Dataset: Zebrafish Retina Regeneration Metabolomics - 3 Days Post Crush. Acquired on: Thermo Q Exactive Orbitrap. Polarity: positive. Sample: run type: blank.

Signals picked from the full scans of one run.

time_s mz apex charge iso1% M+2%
825 99.044 3.0e4 - - -
826 212.100 3.4e4 - - -
826 158.117 3.3e4 - - -
826 614.483 3.0e4 - - -
827 236.172 2.9e4 - - -
827 244.227 2.9e4 - - -
827 140.996 2.9e4 - - -
829 137.046 3.6e4 - - -
829 122.060 3.6e4 - - -
830 236.979 3.3e4 - - -
830 108.045 3.1e4 - - -
830 233.190 3.0e4 - - -
830 108.074 2.5e4 - - -
831 140.962 3.6e4 - - -
831 264.253 3.4e4 - - -
831 123.044 2.9e4 - - -
831 208.944 2.6e4 - - -
832 116.053 3.2e4 - - -
832 448.337 2.6e4 - - -
833 285.298 3.0e4 - - -
833 179.143 2.4e4 - - -
834 131.070 3.3e4 - - -
835 330.008 3.8e4 - - -
836 85.065 3.7e4 - - -
836 512.415 3.2e4 - - -
836 130.966 2.9e4 - - -
836 299.061 2.8e4 - - -
837 90.064 2.8e4 - - -
837 283.263 2.5e4 - - -
838 177.112 3.8e4 - - -
838 213.148 3.6e4 - - -
838 345.062 2.9e4 - - -
839 371.315 3.2e4 - - -
839 269.174 3.1e4 - - -
839 293.195 2.9e4 - - -
840 127.075 5.2e4 - - -
840 663.453 3.9e4 - - -
840 302.269 3.2e4 - - -
840 97.040 3.2e4 - - -
840 200.164 3.1e4 - - -
840 115.112 2.7e4 - - -
841 276.196 4.0e4 - - -
841 191.128 3.7e4 - - -
841 225.109 3.4e4 - - -
841 306.272 2.7e4 - - -
842 200.201 3.2e4 - - -
843 271.226 3.8e4 - - -
843 182.154 3.5e4 - - -
843 289.293 3.3e4 - - -
843 150.091 3.1e4 - - -
844 180.159 3.4e4 - - -
844 214.253 3.2e4 - - -
845 122.109 4.5e4 - - -
845 187.096 3.4e4 - - -
845 136.073 3.2e4 - - -
845 196.169 3.1e4 - - -
845 99.117 2.9e4 - - -
845 115.070 2.8e4 - - -
847 219.114 4.2e4 - - -
847 183.174 4.1e4 - - -
847 82.066 3.5e4 - - -
847 550.216 3.4e4 - - -
847 238.216 3.0e4 - - -
847 244.190 2.7e4 - - -
848 251.164 3.8e4 - - -
848 124.039 3.8e4 - - -
848 235.205 3.7e4 - - -
849 139.050 3.9e4 - - -
849 137.046 3.4e4 - - -
849 162.058 3.3e4 - - -
849 140.962 3.2e4 - - -
849 98.072 3.2e4 - - -
849 244.227 2.7e4 - - -
850 222.185 3.0e4 - - -
850 190.902 2.5e4 - - -
851 73.029 2.8e4 - - -
851 291.253 2.5e4 - - -
852 206.121 3.3e4 - - -
853 242.211 3.4e4 - - -
853 240.232 3.1e4 - - -
853 187.133 3.1e4 - - -
853 236.979 2.7e4 - - -
853 157.170 2.5e4 - - -
854 121.029 3.9e4 - - -
854 138.102 3.2e4 - - -
854 550.217 3.0e4 - - -
855 177.127 4.4e4 - - -
855 145.954 4.1e4 - - -
855 109.065 4.0e4 - - -
855 200.164 3.4e4 - - -
855 194.190 3.3e4 - - -
855 126.055 3.0e4 - - -
855 166.086 2.8e4 - - -
856 298.082 3.2e4 - - -
857 610.183 3.9e4 - - -
857 166.144 3.8e4 - - -
858 115.070 2.8e4 - - -
859 127.075 5.0e4 - - -
859 179.143 3.6e4 - - -
859 269.247 2.9e4 - - -
859 264.253 2.9e4 - - -
860 149.096 2.9e4 - - -
861 225.196 4.4e4 - - -
861 198.221 4.2e4 - - -
861 154.123 3.2e4 - - -
861 345.180 2.8e4 - - -
861 327.078 2.8e4 - - -
861 332.279 2.7e4 - - -
861 165.925 2.7e4 - - -
862 217.112 4.1e4 - - -
862 338.230 3.6e4 - - -
862 106.065 3.6e4 - - -
862 282.279 3.4e4 - - -
862 180.159 3.0e4 - - -
862 99.044 2.8e4 - - -
862 306.272 2.7e4 - - -
862 193.122 2.4e4 - - -
863 131.070 4.1e4 - - -
863 269.174 4.0e4 - - -
863 240.232 2.9e4 - - -
863 130.050 2.7e4 - - -
864 199.133 4.7e4 - - -
865 156.102 4.2e4 - - -
865 614.483 3.2e4 - - -
865 97.102 3.0e4 - - -
867 448.337 3.7e4 - - -
867 141.164 2.9e4 - - -
868 217.102 4.2e4 - - -
868 136.062 4.1e4 - - -
868 238.216 3.4e4 - - -
868 198.087 3.2e4 - - -
870 214.253 2.8e4 - - -
870 136.073 2.8e4 - - -
871 213.148 4.3e4 - - -
871 252.188 3.9e4 - - -
871 162.058 3.8e4 - - -
871 663.453 3.6e4 - - -
871 158.117 3.1e4 - - -
871 130.123 3.1e4 - - -
871 156.063 3.0e4 - - -
871 90.064 2.9e4 - - -
872 313.881 2.9e4 - - -
873 264.253 3.9e4 - - -
873 306.300 3.7e4 - - -
873 194.190 3.6e4 - - -
873 271.226 3.5e4 - - -
873 225.148 3.0e4 - - -
873 388.253 3.0e4 - - -
873 116.053 2.9e4 - - -
873 239.164 2.5e4 - - -
874 187.133 3.5e4 - - -
874 82.066 3.2e4 - - -
874 537.165 2.8e4 - - -
875 239.200 3.7e4 - - -
875 371.315 2.8e4 - - -
875 208.944 2.7e4 - - -
875 293.195 2.5e4 - - -
876 277.910 2.9e4 - - -
877 229.974 3.5e4 - - -
878 263.970 2.8e4 - - -
879 127.075 5.0e4 - - -
879 178.122 3.3e4 - - -
880 122.111 6.0e4 - - -
880 217.112 4.0e4 - - -
880 179.143 3.2e4 - - -
880 610.183 3.1e4 - - -
880 222.185 2.9e4 - - -
880 238.216 2.7e4 - - -
881 176.126 3.5e4 - - -
881 180.159 3.1e4 - - -
882 213.148 3.4e4 - - -
882 289.293 3.0e4 - - -
883 198.221 3.3e4 - - -
883 244.227 3.1e4 - - -
884 512.415 3.8e4 - - -
884 108.045 3.3e4 - - -
885 156.102 3.8e4 - - -
885 200.201 3.3e4 - - -
885 177.127 3.0e4 - - -
886 127.075 4.6e4 - - -
887 252.188 3.7e4 - - -
887 233.190 3.6e4 - - -
887 556.441 3.0e4 - - -
888 236.172 4.0e4 - - -
888 330.008 3.6e4 - - -
888 212.164 2.5e4 - - -
889 264.253 3.9e4 - - -
890 154.123 3.6e4 - - -
890 213.148 2.9e4 - - -
892 126.111 2.8e4 - - -
893 170.154 3.6e4 - - -
893 208.944 3.3e4 - - -
894 115.123 2.9e4 - - -
895 217.158 2.7e4 - - -
896 150.091 3.0e4 - - -
